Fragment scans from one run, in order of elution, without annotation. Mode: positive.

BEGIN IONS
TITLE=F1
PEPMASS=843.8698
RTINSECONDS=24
843.872 100
602.912 26
693.973 5
528.872 4
542.885 4
728.807 4
603.918 3
602.846 3
203.049 2
715.958 2
END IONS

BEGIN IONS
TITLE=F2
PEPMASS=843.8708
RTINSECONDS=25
843.869 100
602.910 20
542.887 4
528.876 4
603.920 4
693.978 3
728.819 2
504.874 2
254.824 2
715.953 2
END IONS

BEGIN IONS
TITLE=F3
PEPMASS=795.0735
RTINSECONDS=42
644.013 100
645.013 14
174.050 14
622.041 7
328.896 5
END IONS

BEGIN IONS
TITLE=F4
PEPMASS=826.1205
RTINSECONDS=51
622.031 100
188.069 43
623.032 15
205.096 13
189.072 5
END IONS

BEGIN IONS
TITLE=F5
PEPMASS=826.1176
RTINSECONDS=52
622.029 100
188.069 40
623.036 14
205.097 10
189.070 6
END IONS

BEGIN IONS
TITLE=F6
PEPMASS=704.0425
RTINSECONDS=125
644.013 100
643.936 12
645.017 11
593.995 6
297.976 6
644.961 6
518.873 5
END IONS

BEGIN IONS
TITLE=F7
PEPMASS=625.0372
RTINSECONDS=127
622.029 100
623.032 33
540.006 17
477.988 6
558.019 5
541.010 4
475.994 4
END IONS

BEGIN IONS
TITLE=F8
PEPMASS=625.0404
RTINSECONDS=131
622.029 100
623.033 34
540.006 14
477.990 6
558.014 5
393.969 4
541.009 4
END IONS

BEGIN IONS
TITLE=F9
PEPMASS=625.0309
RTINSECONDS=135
622.028 100
623.031 33
540.006 17
477.987 6
558.017 6
455.986 4
475.991 4
541.009 4
END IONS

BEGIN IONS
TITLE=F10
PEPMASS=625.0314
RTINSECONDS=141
622.028 100
623.034 31
540.005 18
477.989 6
558.016 5
475.992 4
END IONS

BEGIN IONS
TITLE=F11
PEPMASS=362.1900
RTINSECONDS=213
251.083 100
208.053 93
339.224 78
89.060 69
249.117 67
225.159 64
240.126 63
143.085 62
269.096 58
116.983 56
END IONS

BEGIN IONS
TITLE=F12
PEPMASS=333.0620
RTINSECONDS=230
241.096 100
226.073 40
213.102 28
240.091 26
255.113 25
242.101 16
227.117 16
283.108 15
198.081 11
229.098 10
END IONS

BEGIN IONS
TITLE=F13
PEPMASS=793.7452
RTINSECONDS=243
213.086 100
339.203 33
284.124 32
263.137 27
110.071 24
514.178 23
183.149 20
185.056 20
230.115 17
211.141 15
END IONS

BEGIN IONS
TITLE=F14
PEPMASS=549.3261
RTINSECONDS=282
549.327 100
489.305 10
490.300 7
86.098 5
END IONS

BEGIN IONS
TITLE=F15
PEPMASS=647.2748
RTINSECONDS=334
299.139 100
647.268 30
300.140 16
301.120 15
441.165 13
205.098 12
327.127 11
190.085 10
299.095 10
443.185 8
END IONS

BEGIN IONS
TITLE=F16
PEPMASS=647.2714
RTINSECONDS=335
299.138 100
300.141 17
190.085 11
647.269 10
441.165 10
443.185 9
301.114 8
255.112 8
327.137 7
205.095 6
END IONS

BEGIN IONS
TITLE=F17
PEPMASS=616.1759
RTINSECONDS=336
616.177 100
557.164 53
558.164 14
498.141 10
614.174 7
556.170 7
394.049 5
491.235 5
559.174 4
230.982 4
END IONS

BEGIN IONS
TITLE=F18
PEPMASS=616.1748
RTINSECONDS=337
616.181 100
557.161 70
558.168 31
558.021 11
540.010 11
614.167 10
339.230 9
114.074 6
245.094 6
130.059 6
END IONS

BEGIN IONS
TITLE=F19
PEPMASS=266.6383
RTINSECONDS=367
184.072 100
190.962 71
104.107 57
216.978 55
198.968 20
124.998 20
149.013 18
228.978 18
223.136 16
162.950 15
END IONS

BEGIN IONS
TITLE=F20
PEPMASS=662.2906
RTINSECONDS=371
313.153 100
314.155 19
255.113 16
455.179 12
662.290 11
190.086 9
457.194 8
341.150 8
283.106 6
315.136 6
END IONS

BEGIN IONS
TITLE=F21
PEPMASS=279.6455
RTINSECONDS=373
184.073 100
190.962 60
124.998 50
216.978 36
181.024 25
104.107 23
172.951 19
240.096 17
136.932 13
98.983 12
END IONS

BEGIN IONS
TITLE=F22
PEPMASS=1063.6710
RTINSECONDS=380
520.338 100
544.339 94
184.072 43
545.342 26
521.342 26
104.106 22
1063.671 21
542.321 10
502.328 5
546.345 5
END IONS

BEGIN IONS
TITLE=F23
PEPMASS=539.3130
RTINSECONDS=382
483.247 100
104.106 42
146.981 23
337.271 17
184.072 13
502.325 12
337.202 12
473.197 12
484.252 5
240.099 4
END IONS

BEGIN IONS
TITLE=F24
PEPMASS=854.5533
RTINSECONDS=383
483.245 100
542.322 92
104.107 43
484.250 33
543.318 22
184.073 13
105.113 8
146.982 8
544.335 8
507.236 6
END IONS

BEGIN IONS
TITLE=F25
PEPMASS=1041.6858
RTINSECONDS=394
496.338 100
546.354 97
184.072 46
547.357 25
104.106 23
497.342 23
1041.689 17
478.328 5
528.345 5
548.361 5
END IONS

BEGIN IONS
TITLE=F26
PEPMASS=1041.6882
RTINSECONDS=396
184.072 100
496.338 61
546.353 51
104.106 28
518.320 26
544.335 25
522.356 23
497.345 20
547.358 16
459.246 16
END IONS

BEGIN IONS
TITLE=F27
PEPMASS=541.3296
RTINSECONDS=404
485.262 100
104.107 61
339.289 24
146.981 21
504.345 17
184.072 14
475.212 10
486.266 7
216.977 7
339.219 7
END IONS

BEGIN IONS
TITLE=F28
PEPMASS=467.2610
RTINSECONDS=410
467.261 100
292.300 11
133.101 7
465.238 6
184.072 6
195.099 5
281.047 5
465.194 5
END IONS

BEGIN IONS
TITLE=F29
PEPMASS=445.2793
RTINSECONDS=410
195.064 100
167.069 68
223.060 58
149.059 54
169.049 46
151.073 38
213.075 22
196.065 22
123.079 21
141.056 17
END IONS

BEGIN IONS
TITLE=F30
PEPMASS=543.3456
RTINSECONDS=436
487.278 100
299.063 65
104.106 33
341.303 26
146.979 15
184.069 15
301.057 15
300.061 14
281.052 9
216.978 6
END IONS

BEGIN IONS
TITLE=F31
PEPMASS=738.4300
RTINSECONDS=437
184.073 100
147.047 73
191.073 54
239.094 39
145.068 25
185.076 22
235.097 17
165.058 13
241.089 12
279.128 11
END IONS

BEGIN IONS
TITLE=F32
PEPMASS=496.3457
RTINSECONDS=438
184.072 100
299.063 28
104.106 17
124.997 10
184.045 9
105.108 7
283.035 7
300.060 7
496.340 6
185.076 5
END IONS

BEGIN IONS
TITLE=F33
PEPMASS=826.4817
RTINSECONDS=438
184.073 100
299.055 15
146.981 10
645.489 9
147.046 8
133.086 6
191.076 5
190.092 4
769.494 4
239.079 4
END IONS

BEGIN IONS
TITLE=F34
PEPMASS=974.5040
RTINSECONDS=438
299.060 100
300.061 21
301.062 12
147.045 12
184.075 10
133.083 10
974.514 8
478.329 7
780.534 6
177.118 5
END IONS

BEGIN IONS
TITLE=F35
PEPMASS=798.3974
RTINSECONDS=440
184.072 100
299.061 55
300.061 15
301.059 11
281.050 8
133.085 5
185.075 4
147.047 4
END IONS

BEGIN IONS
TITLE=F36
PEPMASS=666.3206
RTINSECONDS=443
299.061 100
300.061 38
184.073 30
301.060 23
281.048 16
147.046 15
101.061 8
133.083 8
147.103 7
622.026 6
END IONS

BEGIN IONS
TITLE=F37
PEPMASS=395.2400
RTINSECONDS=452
395.239 100
184.074 45
303.182 14
262.253 9
124.998 7
285.168 6
339.184 4
315.266 4
236.235 4
264.258 3
END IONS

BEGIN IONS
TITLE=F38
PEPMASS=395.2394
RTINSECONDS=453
395.239 100
184.071 35
393.223 27
303.189 19
262.250 16
236.232 9
285.171 6
263.253 6
86.098 5
339.169 5
END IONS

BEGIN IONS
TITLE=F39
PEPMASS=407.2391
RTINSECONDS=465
407.237 100
184.074 29
163.020 11
264.266 7
351.180 7
189.004 6
262.247 6
174.992 5
334.167 5
265.267 4
END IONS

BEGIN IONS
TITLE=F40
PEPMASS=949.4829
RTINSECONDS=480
949.484 100
147.047 10
502.333 6
191.070 5
149.045 4
184.071 4
478.322 4
225.047 4
550.325 3
324.996 3
END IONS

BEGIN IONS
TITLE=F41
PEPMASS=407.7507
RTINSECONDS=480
184.073 100
163.013 44
189.005 37
262.253 22
124.998 19
86.094 19
264.270 16
203.017 16
153.019 15
190.998 15
END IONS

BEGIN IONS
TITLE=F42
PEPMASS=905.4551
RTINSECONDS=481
905.456 100
184.073 27
305.978 7
147.045 7
478.331 6
133.085 5
189.099 4
283.996 4
502.321 4
526.331 4
END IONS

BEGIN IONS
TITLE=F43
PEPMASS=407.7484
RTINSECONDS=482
184.071 100
163.014 34
124.997 24
189.003 19
264.269 19
86.094 18
191.004 18
334.172 16
170.991 14
181.026 13
END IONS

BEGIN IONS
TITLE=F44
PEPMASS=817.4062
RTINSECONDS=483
184.073 100
817.404 31
185.076 7
END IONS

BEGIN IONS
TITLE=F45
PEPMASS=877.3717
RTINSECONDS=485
877.374 100
184.072 94
305.978 12
357.062 11
133.086 9
356.071 8
355.062 7
185.076 7
283.994 5
269.005 4
END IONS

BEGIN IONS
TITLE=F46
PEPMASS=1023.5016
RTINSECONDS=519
1023.504 100
147.045 7
191.072 6
184.069 3
145.071 2
165.056 2
262.251 2
299.057 2
518.488 2
177.105 2
END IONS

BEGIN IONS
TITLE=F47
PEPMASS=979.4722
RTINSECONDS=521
979.475 100
147.047 14
191.071 7
193.076 3
133.085 3
177.111 3
189.094 2
299.062 2
148.045 2
192.076 2
END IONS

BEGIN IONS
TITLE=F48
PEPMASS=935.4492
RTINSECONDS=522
935.451 100
147.046 6
305.978 6
148.046 4
191.073 3
932.495 3
184.071 3
89.063 2
235.099 2
306.986 2
END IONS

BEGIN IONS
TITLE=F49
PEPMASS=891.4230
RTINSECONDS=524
891.425 100
184.073 20
147.047 12
630.553 7
149.045 6
305.975 6
502.332 6
299.066 4
138.069 4
148.053 4
END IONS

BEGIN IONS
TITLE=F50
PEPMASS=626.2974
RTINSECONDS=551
623.031 100
624.035 27
541.011 13
478.993 8
622.957 6
559.020 5
622.024 5
239.094 4
END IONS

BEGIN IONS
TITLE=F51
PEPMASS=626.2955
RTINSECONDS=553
623.031 100
624.032 34
541.005 10
622.023 6
393.972 6
559.016 6
415.979 6
542.015 6
540.958 6
477.990 5
END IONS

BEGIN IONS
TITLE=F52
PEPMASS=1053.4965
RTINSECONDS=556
1053.495 100
147.044 11
192.073 10
133.086 9
305.981 8
191.074 6
195.047 5
189.099 5
355.073 5
184.073 4
END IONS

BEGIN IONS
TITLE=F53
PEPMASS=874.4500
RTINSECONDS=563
184.072 100
147.048 48
191.071 17
189.095 11
177.110 10
133.085 8
225.040 7
145.065 7
148.049 7
478.325 7
END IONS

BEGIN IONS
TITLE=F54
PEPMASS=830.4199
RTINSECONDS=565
184.072 100
147.049 12
146.982 10
145.065 9
189.094 8
133.085 5
185.080 5
191.072 5
177.112 4
89.061 4
END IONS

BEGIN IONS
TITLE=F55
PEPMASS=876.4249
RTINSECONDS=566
184.072 100
147.048 16
191.071 10
189.092 7
177.109 6
185.077 5
657.372 4
283.995 4
END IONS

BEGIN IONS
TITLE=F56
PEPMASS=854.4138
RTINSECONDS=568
184.073 100
305.978 17
147.049 15
185.076 11
177.107 10
133.080 7
146.979 7
195.050 6
165.054 6
282.001 6
END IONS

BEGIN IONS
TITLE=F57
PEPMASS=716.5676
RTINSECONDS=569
184.072 100
264.266 84
252.268 20
265.267 18
518.487 11
282.273 9
577.523 8
147.049 7
272.257 6
519.496 5
END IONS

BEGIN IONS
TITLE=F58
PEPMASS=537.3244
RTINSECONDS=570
309.103 100
253.044 95
365.168 64
282.278 62
499.271 19
366.167 19
147.116 14
254.048 10
310.110 9
283.279 8
END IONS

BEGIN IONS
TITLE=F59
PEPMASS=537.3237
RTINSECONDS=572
282.278 100
309.102 79
253.040 74
365.162 45
283.281 24
310.106 15
366.170 15
421.228 14
499.279 13
254.049 11
END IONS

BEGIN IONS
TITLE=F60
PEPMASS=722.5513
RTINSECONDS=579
722.554 100
184.073 50
185.076 5
END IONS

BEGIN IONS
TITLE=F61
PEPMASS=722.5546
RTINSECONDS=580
722.556 100
184.072 98
185.072 7
578.522 5
END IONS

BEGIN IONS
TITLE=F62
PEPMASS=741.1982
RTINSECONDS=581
299.062 100
184.073 77
167.055 46
359.027 39
239.093 30
300.064 20
301.057 19
415.032 19
225.042 16
281.051 14
END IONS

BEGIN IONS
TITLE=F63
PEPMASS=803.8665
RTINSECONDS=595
184.072 100
147.046 13
146.980 13
621.477 9
745.490 8
623.501 6
803.862 6
191.073 6
END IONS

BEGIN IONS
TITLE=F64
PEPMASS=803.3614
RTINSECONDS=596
184.073 100
146.982 12
803.363 11
621.487 10
745.480 7
147.048 6
189.098 6
145.067 5
133.084 5
185.078 5
END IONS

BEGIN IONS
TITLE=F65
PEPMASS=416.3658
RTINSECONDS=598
151.075 100
150.068 33
191.106 26
152.080 22
416.365 13
192.108 12
177.090 10
122.073 8
107.052 5
205.122 5
END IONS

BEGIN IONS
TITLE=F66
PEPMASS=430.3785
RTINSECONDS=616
165.090 100
164.083 18
166.094 13
205.125 7
177.087 7
430.383 6
136.087 6
135.080 4
149.094 4
END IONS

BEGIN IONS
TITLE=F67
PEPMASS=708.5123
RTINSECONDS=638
551.328 100
495.263 82
607.387 64
663.443 35
496.267 35
608.390 29
552.327 27
664.467 17
609.389 15
439.194 14
END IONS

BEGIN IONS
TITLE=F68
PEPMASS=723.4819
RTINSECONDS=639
685.435 100
551.328 46
495.268 44
607.392 32
686.438 22
552.329 18
663.453 16
608.393 14
496.265 14
439.203 13
END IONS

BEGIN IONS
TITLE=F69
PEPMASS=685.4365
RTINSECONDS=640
685.436 100
685.259 1
685.183 1
END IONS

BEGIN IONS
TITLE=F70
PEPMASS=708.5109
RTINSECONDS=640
495.265 100
551.326 78
607.388 52
552.330 46
663.451 34
496.270 25
439.203 21
608.390 16
664.465 14
609.396 9
END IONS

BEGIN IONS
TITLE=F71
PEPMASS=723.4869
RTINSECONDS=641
685.435 100
495.265 56
551.329 53
607.393 37
686.436 26
663.452 22
496.272 19
552.329 18
608.395 16
664.454 8
END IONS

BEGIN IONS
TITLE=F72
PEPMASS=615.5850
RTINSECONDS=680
559.525 100
123.090 51
END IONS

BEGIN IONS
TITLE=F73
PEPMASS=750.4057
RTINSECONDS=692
709.380 100
710.383 56
711.385 51
712.381 18
711.305 9
712.315 5
710.297 4
END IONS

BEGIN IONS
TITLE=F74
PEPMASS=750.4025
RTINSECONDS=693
709.383 100
711.383 43
710.380 38
712.367 8
712.400 8
709.282 5
END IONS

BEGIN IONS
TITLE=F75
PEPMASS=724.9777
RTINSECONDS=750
701.960 100
703.960 41
683.951 25
582.015 21
681.956 18
711.953 16
702.967 11
685.952 8
713.958 7
724.975 7
END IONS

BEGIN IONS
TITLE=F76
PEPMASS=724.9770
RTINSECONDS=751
701.964 100
703.961 32
681.948 23
683.952 23
711.959 18
582.015 15
702.965 10
602.024 7
724.979 7
704.960 6
END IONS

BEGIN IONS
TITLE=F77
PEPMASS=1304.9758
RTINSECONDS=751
701.961 100
703.963 40
683.954 18
702.969 15
1304.972 11
711.959 9
622.036 7
704.963 6
713.946 6
685.952 5
END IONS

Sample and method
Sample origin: Homo sapiens
Acquired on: maXis
Material: plasma
Project: S aureus infection biomarkers
